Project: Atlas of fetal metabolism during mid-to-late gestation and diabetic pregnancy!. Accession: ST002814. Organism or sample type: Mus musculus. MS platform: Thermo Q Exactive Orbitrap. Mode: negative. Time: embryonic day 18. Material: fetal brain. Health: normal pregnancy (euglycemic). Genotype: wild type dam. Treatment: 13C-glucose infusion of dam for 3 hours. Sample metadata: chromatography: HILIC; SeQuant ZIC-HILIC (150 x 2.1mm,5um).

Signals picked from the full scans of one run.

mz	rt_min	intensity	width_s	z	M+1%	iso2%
75.0070	0.43	2.7e5	17	-	-	-
75.0070	0.60	2.7e5	27	-	-	-
834.5239	1.39	6.5e5	15	1	51	19
885.5433	1.39	3.7e5	15	1	49	-
883.5278	1.39	3.0e5	15	1	52	-
747.5127	1.39	2.4e5	15	1	55	-
485.2789	1.44	3.6e7	21	1	32	6
653.2969	1.44	8.8e5	21	1	46	7
762.5037	1.44	3.8e5	18	1	53	-
746.5078	1.44	2.6e5	15	-	-	-
283.2622	1.49	2.0e7	24	1	19	2
547.2789	1.49	1.0e7	21	1	33	6
325.1819	1.49	4.7e6	21	1	19	4
311.1665	1.49	4.4e6	21	1	18	4
792.5343	1.49	3.3e6	33	1	46	21
820.5654	1.49	1.9e6	36	1	46	15
327.2304	1.49	1.3e6	21	1	30	-
339.1974	1.49	1.1e6	24	1	24	-
818.5499	1.49	1.0e6	33	1	51	-
297.1507	1.49	9.9e5	21	1	16	-
697.2864	1.49	8.6e5	21	1	34	9
790.5179	1.49	8.2e5	27	1	47	-
764.5026	1.49	8.0e5	30	1	42	-
842.5494	1.49	7.8e5	30	1	47	26
866.5491	1.49	5.3e5	27	1	50	-
868.5639	1.49	3.5e5	33	1	61	-
485.2423	1.49	2.6e5	21	-	-	-
840.5341	1.49	2.5e5	30	1	64	-
255.1853	1.49	2.4e5	21	-	-	-
846.5806	1.49	2.3e5	36	1	71	-
269.2473	1.49	2.3e5	27	-	-	-
255.2311	1.54	3.9e7	24	1	17	1
303.2309	1.54	2.0e6	21	1	21	-
281.2469	1.54	1.4e6	21	1	22	-
447.1311	1.54	1.3e6	21	1	19	-
449.1472	1.54	6.9e5	18	1	21	-
766.5173	1.54	6.7e5	36	1	48	17
280.2323	1.54	5.1e5	30	-	-	-
280.1358	1.54	3.8e5	18	1	18	-
253.2157	1.54	3.4e5	21	1	15	-
310.3096	1.54	3.2e5	27	1	21	-
280.3856	1.54	2.8e5	18	-	-	-
297.2415	1.54	2.6e5	21	-	-	-
241.2156	1.54	2.6e5	24	-	-	-
227.2093	1.54	2.6e5	18	-	-	-
227.1613	1.54	2.6e5	27	-	-	-
280.3254	1.54	2.6e5	27	-	-	-
227.1904	1.54	2.4e5	15	-	-	-
280.2626	1.59	2.1e8	27	1	19	2
227.1998	1.59	5.3e7	18	1	14	1
282.2781	1.59	6.7e6	30	1	20	2
342.2623	1.59	2.2e6	27	1	20	-
324.2519	1.59	1.3e6	27	1	18	-
308.2938	1.59	1.1e6	30	1	23	-
199.1683	1.59	7.6e5	18	-	-	-
70.0656	1.59	4.8e5	30	-	-	-
340.2463	1.59	2.9e5	27	-	-	-
341.2416	1.59	2.7e5	27	-	-	-
239.0581	1.59	2.6e5	21	-	-	-
357.2983	1.59	2.6e5	21	-	-	-
213.1839	1.59	2.4e5	21	-	-	-
278.2471	1.64	2.6e7	27	1	19	5
254.2471	1.64	1.0e7	27	1	16	2
296.2573	1.64	2.0e6	24	1	19	-
205.1578	1.64	1.8e6	24	1	15	-
292.2263	1.64	1.5e6	30	1	25	-
280.2787	1.64	1.3e6	30	1	20	-
280.2101	1.64	1.3e6	27	1	19	-
171.1370	1.64	1.2e6	18	1	14	-
294.2415	1.64	8.3e5	24	1	23	-
280.2752	1.64	7.0e5	30	1	26	-
385.1757	1.64	5.3e5	24	1	24	17
276.2314	1.64	3.7e5	24	-	-	-
280.2372	1.64	3.5e5	21	-	-	-
339.2262	1.64	3.0e5	27	1	24	-
280.2280	1.64	2.8e5	27	-	-	-
185.1526	1.64	2.6e5	24	-	-	-
478.2901	1.64	2.3e5	27	1	33	-
157.1213	1.69	2.4e6	18	1	11	-
314.2680	1.69	8.9e5	24	1	21	-
312.2522	1.69	8.8e5	24	1	20	-
310.2367	1.69	7.7e5	27	1	17	-
280.3081	1.69	6.2e5	27	-	-	-
226.2157	1.69	6.1e5	24	1	27	-
280.2879	1.69	3.2e5	33	-	-	-
524.2741	1.69	2.6e5	24	1	28	-
280.3014	1.69	2.4e5	18	-	-	-
584.3527	1.74	5.8e5	27	1	28	-
417.1525	1.74	4.6e5	18	1	24	-
582.3369	1.74	4.3e5	24	1	30	-
452.2748	1.74	3.9e5	24	1	25	-
480.3062	1.74	3.2e5	27	1	28	-
165.0388	1.74	2.7e5	18	-	-	-
308.2215	1.74	2.6e5	24	-	-	-
143.1057	1.79	4.2e6	18	1	9	-
556.3213	1.79	2.8e6	24	1	28	7
129.0900	1.79	1.0e6	9	1	18	-
233.0748	1.79	5.3e5	15	-	-	-
328.2471	1.79	4.1e5	21	-	-	-
202.0523	1.84	8.0e5	15	-	-	-
239.1746	1.84	6.4e5	15	1	11	-
232.0670	1.84	4.3e5	15	2	18	-
170.1166	1.84	3.3e5	33	-	-	-
514.2804	1.89	6.0e5	15	1	31	-
115.0745	1.99	2.8e7	12	1	6	-
199.1432	1.99	6.7e6	9	-	-	-
129.0537	1.99	3.6e6	12	-	-	-
190.1428	1.99	2.6e6	12	1	10	-
202.1064	1.99	1.7e6	9	-	-	-
112.9836	1.99	1.6e6	9	-	-	-
254.1144	1.99	7.5e5	12	-	-	-
182.0438	1.99	6.5e5	12	-	-	-
172.0959	1.99	4.2e5	9	-	-	-
159.1005	1.99	3.9e5	12	-	-	-
159.0642	1.99	3.1e5	15	-	-	-
135.0431	2.04	1.4e6	16	-	-	-
199.0051	2.04	3.5e5	16	-	-	-
220.0629	2.04	3.3e5	19	-	-	-
165.0537	2.04	2.6e5	19	-	-	-
169.0962	2.09	1.3e6	35	1	9	-
172.9894	2.09	4.9e5	16	-	-	-
103.0382	2.09	4.7e5	25	-	-	-
188.0908	2.09	3.0e5	28	-	-	-
170.9948	2.09	2.3e5	105	-	-	-
145.0486	2.09	2.3e5	51	-	-	-
190.0523	2.14	5.6e5	32	1	9	9
148.9989	2.20	1.1e6	22	1	4	-
178.0489	2.20	2.7e5	38	-	-	-
121.0275	2.35	1.3e7	38	1	8	-
166.0522	2.35	3.6e6	121	-	-	-
134.0452	2.35	4.3e5	38	1	5	-
117.0538	2.41	9.1e5	35	1	5	-
176.0366	2.41	2.9e5	41	1	11	-
125.0336	2.51	8.1e5	32	1	7	-
241.0810	2.51	2.5e5	32	1	13	-
194.0108	2.68	4.5e5	36	1	8	5
87.0433	2.68	3.7e5	49	1	4	-
116.9266	2.73	2.4e5	13	-	-	-
162.0210	3.00	2.6e5	39	1	10	17
204.0646	3.05	7.1e5	36	1	11	-
111.0181	3.32	1.5e6	26	1	5	-
437.2108	3.32	7.8e5	33	1	20	4
240.0834	3.32	3.4e5	48	1	10	-
218.1015	3.38	1.0e7	52	1	9	1
130.0489	3.54	6.3e5	45	1	7	4
134.0452	3.64	2.9e5	48	1	7	-
166.0159	3.70	9.6e6	38	1	5	5
89.0226	3.70	8.9e5	22	-	-	-
385.1259	3.70	6.5e5	29	1	17	7
356.0268	3.70	6.0e5	26	1	12	6
92.0321	3.80	7.2e5	19	-	-	-
181.0486	3.86	4.9e6	35	1	9	-
112.0496	3.86	3.4e5	35	-	-	-
160.0594	3.91	9.4e5	41	-	-	-
190.0700	3.91	4.8e5	48	1	15	8
89.0312	3.91	4.0e5	10	-	-	-
196.0264	3.97	3.9e5	38	1	8	6
89.0190	3.97	3.8e5	32	-	-	-
92.0419	3.97	2.3e5	13	-	-	-
164.0696	4.02	9.5e6	22	1	9	-
89.0133	4.02	1.2e6	12	1	2	12
89.0346	4.02	2.9e5	22	-	-	-
90.0259	4.07	1.4e7	15	1	0	2
187.0398	4.07	2.3e6	22	-	-	-
89.0314	4.07	1.2e6	12	1	13	51
410.0845	4.07	1.2e6	22	1	19	8
408.1382	4.07	4.4e5	28	1	19	-
189.0467	4.07	4.1e5	22	-	-	-
189.0533	4.07	2.8e5	22	-	-	-
425.1171	4.07	2.7e5	28	1	23	-
92.0325	4.12	3.3e7	16	1	0	1
90.0259	4.12	1.4e7	28	1	0	2
190.0499	4.12	1.3e6	22	1	12	6
89.0320	4.12	1.2e6	19	1	13	54
89.0139	4.12	1.1e6	28	1	2	13
89.0201	4.12	6.6e5	35	-	-	-
188.0432	4.12	5.9e5	22	-	-	-
186.0434	4.12	5.8e5	25	-	-	-
89.0119	4.12	3.0e5	35	1	7	8
89.0447	4.12	2.9e5	19	1	14	-
89.0268	4.12	2.6e5	28	1	10	52
89.0225	4.17	1.1e8	13	1	0	9
103.0381	4.17	1.5e6	35	1	5	-
111.0181	4.22	2.4e6	38	1	5	-
245.0760	4.22	4.4e5	35	1	11	-
221.0102	4.22	2.8e5	22	-	-	-
92.0412	4.22	2.6e5	19	-	-	-
89.0226	4.28	8.0e7	13	1	0	-
92.0326	4.28	2.4e7	13	1	0	-
243.0603	4.28	5.6e5	38	1	12	-
89.0281	4.33	3.2e5	31	1	13	12
89.0168	4.33	3.1e5	25	1	14	9
89.0108	4.33	2.9e5	10	-	-	-
152.0002	4.38	2.7e6	13	1	3	4
135.0292	4.38	9.7e5	38	1	6	-
91.0381	4.38	5.2e5	29	-	-	-
396.0688	4.44	3.2e5	19	1	14	-
130.0853	4.49	1.3e7	26	1	6	-
193.0697	4.49	1.2e6	29	1	8	-
220.0910	4.49	3.1e5	32	1	17	15
